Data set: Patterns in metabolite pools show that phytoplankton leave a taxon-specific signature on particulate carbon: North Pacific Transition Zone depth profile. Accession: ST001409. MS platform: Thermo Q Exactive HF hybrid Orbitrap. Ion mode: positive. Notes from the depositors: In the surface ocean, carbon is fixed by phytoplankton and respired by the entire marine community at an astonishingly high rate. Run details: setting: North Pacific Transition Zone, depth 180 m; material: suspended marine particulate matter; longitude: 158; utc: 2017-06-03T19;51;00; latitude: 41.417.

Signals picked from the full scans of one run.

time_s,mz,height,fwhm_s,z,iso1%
646,736.572,7.1e4,13,-,-
646,609.556,7.0e4,7,-,-
646,502.052,6.2e4,13,-,-
646,661.061,5.7e4,30,-,-
646,162.043,4.0e4,14,-,-
647,232.043,1.1e5,45,-,-
647,173.092,8.7e4,7,-,-
647,230.047,8.7e4,51,-,-
647,396.045,5.5e4,19,-,-
647,418.054,5.1e4,14,-,-
647,227.525,4.6e4,18,-,-
647,178.041,4.0e4,29,-,-
647,367.048,3.1e4,16,-,-
647,312.047,2.5e4,13,-,-
648,666.055,6.3e4,22,-,-
648,227.529,5.5e4,17,-,-
648,160.097,3.2e4,6,-,-
648,126.037,2.8e4,7,-,-
648,473.054,2.7e4,12,-,-
648,340.546,2.6e4,17,-,-
649,740.566,1.4e5,11,-,-
649,738.569,1.0e5,17,-,-
649,825.064,8.0e4,33,-,-
649,815.079,5.9e4,40,-,-
649,528.554,5.8e4,22,-,-
649,529.554,4.3e4,7,-,-
649,167.081,2.5e4,13,-,-
650,817.077,1.3e5,32,-,-
650,550.562,1.2e5,33,-,-
650,548.066,1.1e5,33,-,-
650,288.182,9.8e4,6,-,-
650,368.546,9.4e4,28,-,-
650,582.556,8.5e4,9,-,-
650,601.069,8.0e4,16,-,-
650,725.049,7.0e4,29,-,-
650,108.057,6.0e4,8,-,-
650,105.091,5.8e4,58,-,-
650,445.554,5.7e4,21,-,-
650,868.081,5.5e4,25,-,-
650,812.139,5.2e4,12,-,-
650,709.571,4.6e4,30,-,-
650,362.555,4.5e4,29,-,-
650,687.562,4.2e4,29,1,61
650,767.069,4.0e4,21,-,-
650,284.048,3.9e4,25,-,-
650,196.067,3.2e4,47,-,-
650,369.544,3.2e4,25,-,-
650,741.100,2.7e4,24,-,-
651,875.571,1.6e5,22,-,-
651,474.552,1.4e5,25,-,-
651,422.547,1.2e5,30,-,-
651,710.571,1.2e5,27,-,-
651,604.563,7.0e4,30,-,-
651,576.565,6.0e4,17,-,-
651,190.108,5.7e4,9,-,-
651,185.140,5.6e4,8,-,-
651,446.553,5.4e4,15,-,-
651,234.041,5.2e4,65,-,-
651,444.556,4.3e4,24,-,-
651,148.061,3.7e4,4,-,-
651,172.108,3.7e4,24,-,-
651,214.166,3.2e4,6,-,-
651,454.042,2.7e4,10,-,-
652,122.071,1.3e5,7,-,-
652,183.160,1.1e5,6,-,-
652,60.081,1.1e5,5,-,-
652,718.558,4.6e4,17,-,-
652,156.113,3.7e4,6,-,-
652,124.112,3.4e4,5,-,-
652,399.042,3.4e4,16,-,-
652,143.118,3.2e4,28,-,-
653,138.103,1.5e5,5,-,-
653,131.118,1.5e5,5,-,-
653,134.118,1.2e5,4,-,-
653,607.559,1.1e5,15,1,55
653,117.102,8.9e4,4,-,-
653,170.129,8.6e4,4,-,-
653,230.150,8.4e4,5,-,-
653,158.129,8.1e4,5,-,-
653,792.572,7.2e4,12,-,-
653,82.066,6.5e4,4,-,-
653,343.042,6.1e4,29,-,-
653,135.092,5.8e4,4,-,-
653,196.144,5.1e4,7,-,-
653,86.097,4.7e4,10,-,-
653,153.113,4.2e4,4,-,-
653,141.102,4.0e4,22,-,-
653,164.118,3.9e4,7,-,-
653,685.567,3.9e4,25,-,-
653,827.060,3.6e4,10,-,-
653,142.098,3.3e4,6,-,-
653,476.550,3.0e4,27,-,-
653,472.056,2.7e4,14,-,-
654,115.087,1.4e5,5,-,-
654,164.128,1.2e5,4,-,-
654,114.103,1.2e5,4,-,-
654,120.102,1.1e5,4,-,-
654,100.087,1.0e5,6,-,-
654,606.560,1.0e5,28,-,-
654,170.140,9.5e4,4,-,-
654,127.098,9.4e4,5,-,-
654,270.148,5.3e4,5,-,-
654,559.050,5.1e4,31,-,-
654,339.547,4.4e4,5,-,-
654,768.065,3.1e4,13,-,-
654,581.557,1.1e5,20,-,-
654,524.560,1.0e5,20,-,-
654,737.571,9.7e4,10,-,-
654,523.561,6.3e4,28,-,-
655,877.570,6.9e4,10,-,-
655,122.547,6.7e4,10,-,-
655,793.570,4.8e4,38,-,-
655,796.564,4.7e4,10,-,-
655,102.034,3.5e4,11,-,-
656,469.560,5.1e4,24,-,-
656,766.067,4.5e4,13,-,-
657,505.048,1.2e5,36,-,-
657,741.565,8.3e4,19,-,-
657,870.579,6.4e4,23,-,-
657,794.568,5.7e4,24,-,-
657,286.045,5.2e4,32,-,-
657,743.096,2.9e4,8,-,-
658,664.058,1.5e5,37,-,-
658,605.563,8.9e4,9,-,-
658,880.065,6.5e4,8,-,-
658,609.556,5.6e4,9,-,-
658,603.565,4.8e4,18,-,-
658,612.053,4.3e4,36,-,-
658,822.068,3.7e4,25,-,-
658,313.046,2.7e4,7,-,-
659,397.044,1.3e5,39,-,-
659,739.568,1.3e5,21,-,-
659,527.556,1.2e5,10,-,-
659,420.050,6.6e4,8,-,-
659,582.556,6.4e4,8,1,42
659,180.077,4.8e4,12,-,-
659,421.049,4.1e4,6,-,-
659,194.070,3.9e4,16,-,-
659,143.064,2.4e4,8,-,-
660,525.559,1.4e5,25,-,-
660,526.557,1.3e5,23,-,-
660,876.570,1.3e5,25,-,-
660,390.054,1.2e5,25,-,-
660,577.563,1.2e5,30,-,-
660,871.577,1.1e5,22,-,-
660,602.068,8.7e4,15,-,-
660,742.563,6.5e4,24,1,54
660,475.550,6.2e4,18,-,-
660,199.014,6.0e4,9,-,-
660,366.049,4.7e4,31,-,-
660,878.565,4.7e4,25,-,-
660,111.039,4.0e4,13,-,-
660,423.546,3.6e4,9,-,-
661,498.058,1.1e5,30,-,-
661,183.035,8.5e4,26,-,-
661,654.072,6.0e4,25,-,-
661,415.557,5.5e4,5,-,-
661,686.563,4.6e4,19,-,-
661,346.038,4.1e4,9,-,-
663,117.055,4.2e4,6,-,-
663,170.958,2.5e4,16,-,-
664,209.987,1.2e5,16,-,-
664,174.995,4.3e4,7,-,-
664,204.053,3.1e4,5,-,-
664,539.227,2.7e4,22,-,-
664,172.153,2.6e4,8,-,-
664,174.113,2.4e4,14,-,-
665,120.066,1.5e5,6,-,-
665,812.140,1.2e5,23,-,-
665,718.022,9.8e4,7,-,-
665,230.096,9.0e4,8,-,-
665,158.981,8.2e4,23,-,-
665,250.129,5.9e4,10,-,-
665,720.021,5.9e4,9,-,-
665,211.300,5.1e4,25,-,-
665,716.026,5.0e4,6,-,-
665,190.119,4.7e4,6,-,-
665,212.895,4.6e4,41,-,-
665,168.961,4.2e4,15,-,-
665,162.076,3.5e4,13,-,-
665,722.017,3.5e4,6,-,-
665,532.721,3.0e4,9,-,-
665,177.113,2.7e4,35,-,-
665,203.103,2.6e4,7,-,-
665,136.076,2.6e4,93,-,-
666,126.895,4.3e4,26,-,-
666,134.100,4.3e4,8,-,-
666,88.087,3.6e4,11,-,-
666,173.092,3.1e4,17,-,-
666,188.128,3.1e4,26,-,-
666,137.082,2.8e4,13,-,-
666,139.098,2.4e4,31,-,-
667,214.943,1.1e5,14,-,-
667,130.086,1.1e5,21,-,-
667,216.940,8.4e4,12,-,-
667,242.115,5.8e4,7,-,-
667,213.074,5.4e4,5,-,-
667,158.081,4.6e4,36,-,-
667,214.107,4.5e4,5,-,-
667,230.006,4.4e4,6,-,-
